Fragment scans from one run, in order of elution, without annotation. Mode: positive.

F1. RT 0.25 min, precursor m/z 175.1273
mz:70.0708 int:999, mz:71.0739 int:60, mz:84.0884 int:34, mz:113.0763 int:101, mz:116.0224 int:40, mz:116.0760 int:138, mz:130.1021 int:228, mz:158.0963 int:37, mz:159.0819 int:42, mz:175.1245 int:53

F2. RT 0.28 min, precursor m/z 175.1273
mz:70.0708 int:999, mz:71.0732 int:55, mz:72.0861 int:52, mz:84.9645 int:33, mz:98.0657 int:52, mz:113.0753 int:122, mz:116.0751 int:126, mz:130.1021 int:172, mz:131.0083 int:31, mz:158.0968 int:47

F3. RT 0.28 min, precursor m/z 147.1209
mz:84.0493 int:441, mz:84.0860 int:999, mz:85.0373 int:29, mz:85.0923 int:80, mz:87.0480 int:24, mz:94.0695 int:18, mz:100.1174 int:80, mz:102.0592 int:23, mz:130.0549 int:22, mz:130.0926 int:28

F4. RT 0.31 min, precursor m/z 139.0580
mz:81.0495 int:203, mz:93.0491 int:999, mz:94.0544 int:72, mz:95.0651 int:324, mz:110.0386 int:83, mz:119.0385 int:83, mz:121.0445 int:588, mz:122.0474 int:65, mz:137.0483 int:89, mz:139.0545 int:125

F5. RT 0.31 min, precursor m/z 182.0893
mz:91.0593 int:999, mz:95.0534 int:415, mz:104.1111 int:114, mz:105.0494 int:143, mz:107.0538 int:210, mz:118.0703 int:88, mz:119.0533 int:739, mz:123.0483 int:637, mz:136.0798 int:801, mz:147.0472 int:118

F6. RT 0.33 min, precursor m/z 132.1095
mz:58.0731 int:44, mz:69.0756 int:63, mz:70.0719 int:137, mz:74.0296 int:59, mz:84.0499 int:56, mz:84.0863 int:289, mz:85.0893 int:40, mz:86.1018 int:999, mz:87.1049 int:64, mz:132.1064 int:127

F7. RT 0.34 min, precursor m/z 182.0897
mz:91.0590 int:999, mz:95.0537 int:408, mz:105.0498 int:139, mz:107.0534 int:182, mz:118.0682 int:72, mz:119.0535 int:620, mz:123.0485 int:527, mz:136.0797 int:744, mz:147.0470 int:88, mz:148.0446 int:63

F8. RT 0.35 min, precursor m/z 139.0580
mz:66.0400 int:70, mz:81.0502 int:237, mz:92.0294 int:75, mz:93.0498 int:999, mz:94.0510 int:55, mz:95.0653 int:260, mz:110.0395 int:167, mz:119.0401 int:195, mz:121.0437 int:578, mz:137.0501 int:393

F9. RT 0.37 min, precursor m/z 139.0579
mz:66.0399 int:74, mz:81.0504 int:175, mz:93.0495 int:999, mz:94.0511 int:88, mz:95.0645 int:214, mz:110.0403 int:263, mz:119.0398 int:268, mz:121.0444 int:471, mz:137.0502 int:503, mz:139.0546 int:165

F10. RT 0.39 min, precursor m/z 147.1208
mz:61.0161 int:98, mz:70.0725 int:68, mz:74.0315 int:61, mz:84.0493 int:999, mz:84.0861 int:937, mz:85.0928 int:243, mz:91.0583 int:75, mz:100.1168 int:724, mz:102.0604 int:118, mz:107.0532 int:84

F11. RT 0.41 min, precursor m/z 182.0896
mz:91.0591 int:999, mz:92.0619 int:57, mz:95.0541 int:437, mz:105.0489 int:132, mz:107.0539 int:160, mz:118.0688 int:88, mz:119.0537 int:584, mz:123.0483 int:461, mz:136.0798 int:645, mz:147.0481 int:66

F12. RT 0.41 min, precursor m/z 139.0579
mz:93.0494 int:999, mz:94.0507 int:147, mz:95.0649 int:158, mz:103.0593 int:67, mz:110.0398 int:272, mz:119.0395 int:326, mz:121.0443 int:664, mz:122.0466 int:68, mz:137.0499 int:532, mz:139.0546 int:187

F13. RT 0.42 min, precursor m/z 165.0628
mz:77.0437 int:144, mz:84.9648 int:179, mz:91.0588 int:415, mz:95.0543 int:999, mz:105.0487 int:297, mz:119.0250 int:99, mz:119.0535 int:261, mz:123.0487 int:362, mz:124.0572 int:93, mz:149.0500 int:122

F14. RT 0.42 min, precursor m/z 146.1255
mz:72.0838 int:46, mz:84.0492 int:463, mz:84.0867 int:808, mz:85.0933 int:385, mz:86.1013 int:73, mz:91.0602 int:107, mz:100.1164 int:999, mz:101.1201 int:56, mz:107.0568 int:55, mz:144.1052 int:62

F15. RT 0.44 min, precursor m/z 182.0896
mz:91.0591 int:999, mz:92.0618 int:64, mz:95.0539 int:439, mz:105.0491 int:125, mz:107.0536 int:205, mz:118.0692 int:92, mz:119.0534 int:585, mz:123.0486 int:474, mz:136.0800 int:637, mz:147.0486 int:57

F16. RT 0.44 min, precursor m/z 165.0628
mz:77.0430 int:184, mz:84.0868 int:93, mz:84.9654 int:203, mz:91.0595 int:437, mz:95.0537 int:999, mz:105.0493 int:411, mz:119.0541 int:368, mz:120.0618 int:110, mz:123.0478 int:464, mz:149.0498 int:178

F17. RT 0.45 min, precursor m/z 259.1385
mz:84.0499 int:122, mz:84.0861 int:999, mz:86.1008 int:249, mz:130.0548 int:242, mz:130.0901 int:149, mz:142.0560 int:122, mz:168.1061 int:133, mz:170.0848 int:195, mz:195.1161 int:584, mz:213.1272 int:454

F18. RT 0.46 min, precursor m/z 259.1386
mz:84.0502 int:102, mz:84.0860 int:999, mz:86.1015 int:155, mz:130.0537 int:201, mz:132.1067 int:83, mz:142.0548 int:108, mz:168.1063 int:140, mz:170.0851 int:161, mz:195.1161 int:409, mz:213.1268 int:310

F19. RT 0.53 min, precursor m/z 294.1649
mz:88.0445 int:500, mz:107.0540 int:360, mz:136.0804 int:245, mz:144.1070 int:304, mz:161.0728 int:256, mz:206.1213 int:999, mz:212.1326 int:288, mz:230.1423 int:860, mz:258.1360 int:338, mz:276.1465 int:256

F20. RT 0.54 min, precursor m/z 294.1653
mz:88.0444 int:539, mz:107.0539 int:418, mz:110.0771 int:227, mz:130.0527 int:203, mz:144.1072 int:218, mz:161.0736 int:241, mz:206.1215 int:999, mz:212.1324 int:263, mz:230.1424 int:977, mz:258.1382 int:326

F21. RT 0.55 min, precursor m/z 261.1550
mz:84.0494 int:197, mz:84.0858 int:708, mz:86.1018 int:999, mz:129.1070 int:101, mz:130.0539 int:455, mz:130.0898 int:253, mz:132.1062 int:463, mz:147.0808 int:197, mz:195.1164 int:161, mz:213.1287 int:196

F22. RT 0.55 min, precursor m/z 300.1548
mz:70.0701 int:43, mz:84.0863 int:57, mz:93.0737 int:63, mz:110.0748 int:168, mz:121.0694 int:999, mz:122.0726 int:90, mz:150.0967 int:184, mz:162.0813 int:67, mz:264.1217 int:41, mz:282.1362 int:277

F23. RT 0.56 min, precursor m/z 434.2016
mz:110.0751 int:399, mz:127.0909 int:426, mz:169.1001 int:999, mz:201.0717 int:910, mz:240.1726 int:307, mz:306.1317 int:315, mz:323.1619 int:631, mz:374.1670 int:323, mz:392.1809 int:383, mz:416.1800 int:341

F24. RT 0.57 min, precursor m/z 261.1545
mz:84.0500 int:262, mz:84.0858 int:999, mz:86.1011 int:660, mz:130.0543 int:454, mz:130.0905 int:263, mz:132.1061 int:142, mz:147.0824 int:137, mz:195.1168 int:224, mz:213.1278 int:129, mz:254.0583 int:123

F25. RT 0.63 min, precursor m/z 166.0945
mz:77.0435 int:38, mz:79.0593 int:37, mz:91.0595 int:88, mz:93.0746 int:72, mz:95.0537 int:59, mz:103.0588 int:786, mz:104.0618 int:54, mz:105.0495 int:113, mz:120.0851 int:999, mz:121.0881 int:76

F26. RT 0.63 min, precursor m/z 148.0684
mz:77.0435 int:71, mz:84.0494 int:944, mz:84.0864 int:897, mz:86.9970 int:79, mz:95.0527 int:112, mz:103.0604 int:122, mz:105.0083 int:130, mz:105.0499 int:134, mz:107.0539 int:999, mz:120.0845 int:88

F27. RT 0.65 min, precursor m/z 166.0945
mz:77.0442 int:40, mz:79.0597 int:47, mz:91.0592 int:72, mz:93.0748 int:65, mz:95.0543 int:51, mz:103.0588 int:772, mz:104.0621 int:55, mz:105.0493 int:114, mz:120.0852 int:999, mz:121.0885 int:85

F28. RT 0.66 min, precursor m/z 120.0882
mz:77.0438 int:366, mz:91.0599 int:492, mz:95.0537 int:421, mz:102.0514 int:74, mz:103.0591 int:999, mz:104.0632 int:132, mz:105.0488 int:813, mz:106.0519 int:97, mz:118.0687 int:105, mz:120.0856 int:226

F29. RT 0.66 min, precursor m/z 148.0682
mz:77.0447 int:90, mz:84.0493 int:675, mz:84.0860 int:724, mz:86.9981 int:104, mz:91.0588 int:114, mz:95.0522 int:108, mz:103.0586 int:218, mz:105.0083 int:117, mz:105.0495 int:378, mz:107.0541 int:999

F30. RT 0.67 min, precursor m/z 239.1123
mz:84.0862 int:137, mz:91.0590 int:162, mz:110.0745 int:83, mz:119.0533 int:273, mz:123.0487 int:298, mz:136.0799 int:999, mz:146.0652 int:122, mz:147.0474 int:158, mz:150.0590 int:80, mz:165.0578 int:232

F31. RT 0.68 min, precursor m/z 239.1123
mz:84.0851 int:115, mz:91.0586 int:107, mz:110.0764 int:73, mz:119.0522 int:218, mz:123.0483 int:266, mz:136.0799 int:999, mz:137.0811 int:91, mz:147.0468 int:160, mz:150.0600 int:129, mz:165.0580 int:280

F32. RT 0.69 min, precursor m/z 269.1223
mz:84.0863 int:107, mz:110.0389 int:78, mz:110.0751 int:166, mz:120.0847 int:373, mz:123.0482 int:119, mz:136.0793 int:387, mz:137.0497 int:999, mz:150.0568 int:100, mz:152.0597 int:152, mz:165.0579 int:233

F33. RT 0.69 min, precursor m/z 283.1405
mz:84.0856 int:144, mz:110.0762 int:113, mz:120.0846 int:464, mz:123.0499 int:114, mz:135.0352 int:141, mz:136.0798 int:413, mz:146.0635 int:149, mz:152.0607 int:999, mz:165.0585 int:133, mz:188.0745 int:160

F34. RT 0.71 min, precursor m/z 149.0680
mz:77.0436 int:122, mz:79.0606 int:66, mz:84.0493 int:340, mz:84.0862 int:233, mz:95.0536 int:178, mz:103.0581 int:177, mz:105.0071 int:73, mz:105.0486 int:247, mz:107.0536 int:999, mz:108.0567 int:120

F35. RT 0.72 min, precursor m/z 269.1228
mz:84.0844 int:134, mz:110.0764 int:290, mz:120.0849 int:521, mz:123.0509 int:135, mz:136.0804 int:540, mz:137.0503 int:999, mz:150.0589 int:170, mz:152.0627 int:143, mz:165.0576 int:307, mz:182.0838 int:113

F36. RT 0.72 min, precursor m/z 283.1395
mz:84.0865 int:116, mz:86.1018 int:93, mz:120.0850 int:675, mz:136.0797 int:444, mz:146.0663 int:121, mz:152.0607 int:999, mz:153.0458 int:179, mz:165.0594 int:232, mz:182.0847 int:143, mz:188.0720 int:94

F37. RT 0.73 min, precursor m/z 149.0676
mz:72.0873 int:99, mz:77.0446 int:145, mz:84.0498 int:338, mz:84.0862 int:144, mz:86.9982 int:80, mz:95.0532 int:75, mz:103.0590 int:171, mz:105.0490 int:264, mz:107.0540 int:999, mz:108.0566 int:116

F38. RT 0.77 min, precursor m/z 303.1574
mz:83.0641 int:108, mz:84.0870 int:176, mz:86.1018 int:169, mz:93.0502 int:129, mz:110.0762 int:999, mz:121.0702 int:166, mz:129.1049 int:140, mz:130.0896 int:212, mz:137.0496 int:106, mz:159.0807 int:126

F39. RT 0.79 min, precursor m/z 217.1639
mz:70.0718 int:159, mz:72.0860 int:999, mz:84.0862 int:148, mz:86.1024 int:234, mz:110.0762 int:94, mz:116.0749 int:222, mz:119.0244 int:71, mz:120.0856 int:100, mz:125.0750 int:55, mz:132.1063 int:105

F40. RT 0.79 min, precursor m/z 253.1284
mz:84.0864 int:117, mz:91.0579 int:98, mz:119.0535 int:160, mz:120.0855 int:460, mz:123.0494 int:286, mz:136.0800 int:999, mz:137.0495 int:249, mz:147.0480 int:144, mz:165.0581 int:355, mz:182.0833 int:182

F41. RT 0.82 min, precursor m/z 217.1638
mz:70.0710 int:139, mz:72.0864 int:999, mz:84.0479 int:106, mz:84.0847 int:66, mz:86.1015 int:107, mz:110.0729 int:93, mz:116.0751 int:351, mz:118.0922 int:64, mz:125.0744 int:68, mz:132.1075 int:152

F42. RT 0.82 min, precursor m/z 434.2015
mz:127.0896 int:229, mz:169.1007 int:999, mz:201.0728 int:749, mz:257.2010 int:273, mz:272.1473 int:209, mz:306.1323 int:245, mz:323.1614 int:324, mz:374.1693 int:204, mz:392.1812 int:375, mz:416.1811 int:288

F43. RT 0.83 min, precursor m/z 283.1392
mz:74.0659 int:281, mz:103.0595 int:187, mz:119.0534 int:163, mz:120.0850 int:770, mz:123.0478 int:305, mz:136.0797 int:999, mz:147.0463 int:182, mz:165.0592 int:680, mz:182.0836 int:284, mz:188.0732 int:246

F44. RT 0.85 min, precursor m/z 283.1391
mz:74.0648 int:169, mz:84.0494 int:122, mz:84.0873 int:131, mz:120.0849 int:999, mz:123.0481 int:266, mz:136.0799 int:817, mz:146.0637 int:126, mz:165.0594 int:355, mz:182.0847 int:209, mz:188.0750 int:130

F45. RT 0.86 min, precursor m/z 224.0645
mz:70.0713 int:39, mz:116.0541 int:128, mz:120.0854 int:61, mz:134.0643 int:207, mz:144.0486 int:172, mz:153.0450 int:55, mz:162.0588 int:999, mz:163.0614 int:51, mz:164.0386 int:102, mz:178.0767 int:202

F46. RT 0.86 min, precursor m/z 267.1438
mz:84.0855 int:78, mz:103.0574 int:61, mz:110.0759 int:104, mz:120.0848 int:999, mz:123.0452 int:60, mz:129.1040 int:62, mz:130.0691 int:39, mz:137.0514 int:50, mz:152.0613 int:108, mz:166.0924 int:78

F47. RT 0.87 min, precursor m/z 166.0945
mz:77.0441 int:41, mz:79.0594 int:49, mz:91.0592 int:78, mz:93.0747 int:66, mz:95.0537 int:43, mz:103.0588 int:742, mz:104.0620 int:59, mz:105.0494 int:113, mz:120.0851 int:999, mz:121.0884 int:74

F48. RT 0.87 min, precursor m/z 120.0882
mz:77.0442 int:353, mz:91.0592 int:407, mz:95.0542 int:328, mz:102.0512 int:59, mz:103.0587 int:999, mz:104.0615 int:131, mz:105.0495 int:651, mz:106.0525 int:70, mz:118.0707 int:61, mz:120.0859 int:133

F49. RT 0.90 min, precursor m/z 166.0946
mz:77.0441 int:46, mz:79.0599 int:47, mz:91.0592 int:75, mz:93.0747 int:68, mz:95.0542 int:51, mz:103.0589 int:754, mz:104.0621 int:58, mz:105.0495 int:109, mz:120.0851 int:999, mz:121.0884 int:77

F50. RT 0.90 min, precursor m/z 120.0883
mz:77.0436 int:306, mz:91.0586 int:322, mz:95.0536 int:309, mz:102.0511 int:98, mz:103.0589 int:999, mz:104.0623 int:119, mz:105.0493 int:813, mz:106.0527 int:74, mz:118.0690 int:142, mz:120.0852 int:182

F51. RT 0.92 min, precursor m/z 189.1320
mz:84.0863 int:155, mz:86.1012 int:999, mz:87.1060 int:72, mz:132.1066 int:211, mz:143.1232 int:53

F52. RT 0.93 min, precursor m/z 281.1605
mz:72.0870 int:88, mz:103.0606 int:101, mz:119.0558 int:67, mz:120.0852 int:999, mz:121.0884 int:102, mz:123.0482 int:81, mz:136.0804 int:345, mz:151.1272 int:108, mz:165.0583 int:133, mz:235.1829 int:210

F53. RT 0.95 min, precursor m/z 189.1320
mz:84.0864 int:102, mz:86.1016 int:999, mz:87.1087 int:29, mz:132.1057 int:170

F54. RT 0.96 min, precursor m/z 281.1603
mz:72.0862 int:134, mz:84.0852 int:102, mz:110.0756 int:90, mz:120.0851 int:999, mz:121.0890 int:137, mz:136.0804 int:280, mz:151.1273 int:107, mz:182.0842 int:83, mz:235.1493 int:87, mz:235.1853 int:206

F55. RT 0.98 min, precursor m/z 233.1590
mz:70.0709 int:107, mz:74.0661 int:718, mz:84.0510 int:140, mz:84.0847 int:135, mz:86.1016 int:999, mz:120.0857 int:123, mz:130.0695 int:91, mz:132.1065 int:421, mz:142.1271 int:140, mz:187.1469 int:148

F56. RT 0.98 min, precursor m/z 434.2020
mz:127.0909 int:402, mz:169.1013 int:999, mz:201.0726 int:797, mz:272.1480 int:179, mz:289.1735 int:208, mz:306.1345 int:222, mz:323.1608 int:526, mz:374.1694 int:206, mz:392.1806 int:586, mz:416.1805 int:242

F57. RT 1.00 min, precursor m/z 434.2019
mz:127.0910 int:376, mz:169.1013 int:999, mz:201.0733 int:680, mz:257.2001 int:209, mz:272.1457 int:182, mz:289.1709 int:173, mz:306.1324 int:197, mz:323.1594 int:342, mz:392.1798 int:479, mz:416.1812 int:209

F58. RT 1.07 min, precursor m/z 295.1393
mz:103.0603 int:114, mz:110.0757 int:68, mz:120.0854 int:999, mz:121.0897 int:47, mz:129.1055 int:58, mz:130.0900 int:135, mz:147.1208 int:49, mz:148.0633 int:64, mz:152.0694 int:49, mz:206.1249 int:55

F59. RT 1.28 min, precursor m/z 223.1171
mz:103.0585 int:212, mz:108.0724 int:68, mz:110.0726 int:78, mz:120.0851 int:999, mz:130.0707 int:196, mz:131.0766 int:63, mz:146.0651 int:165, mz:160.1023 int:73, mz:185.0843 int:67, mz:186.0939 int:74

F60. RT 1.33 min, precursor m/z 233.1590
mz:74.0659 int:194, mz:84.0856 int:149, mz:86.1020 int:999, mz:107.0582 int:81, mz:110.0770 int:143, mz:120.0855 int:98, mz:130.0706 int:136, mz:130.0913 int:88, mz:132.1109 int:183, mz:159.0959 int:131

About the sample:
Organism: Mus musculus
Acquired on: impact
Preparation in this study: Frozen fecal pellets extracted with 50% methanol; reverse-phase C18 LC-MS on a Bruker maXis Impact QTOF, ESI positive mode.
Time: day 64 post-infection
Method: LC-MS C18 positive ESI, maXis Impact
Extract: 50% methanol
Material: feces
Latitude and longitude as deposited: 32.84 N, 117.26 W
Infection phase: post
Health: healthy
Treatment: uninfected control
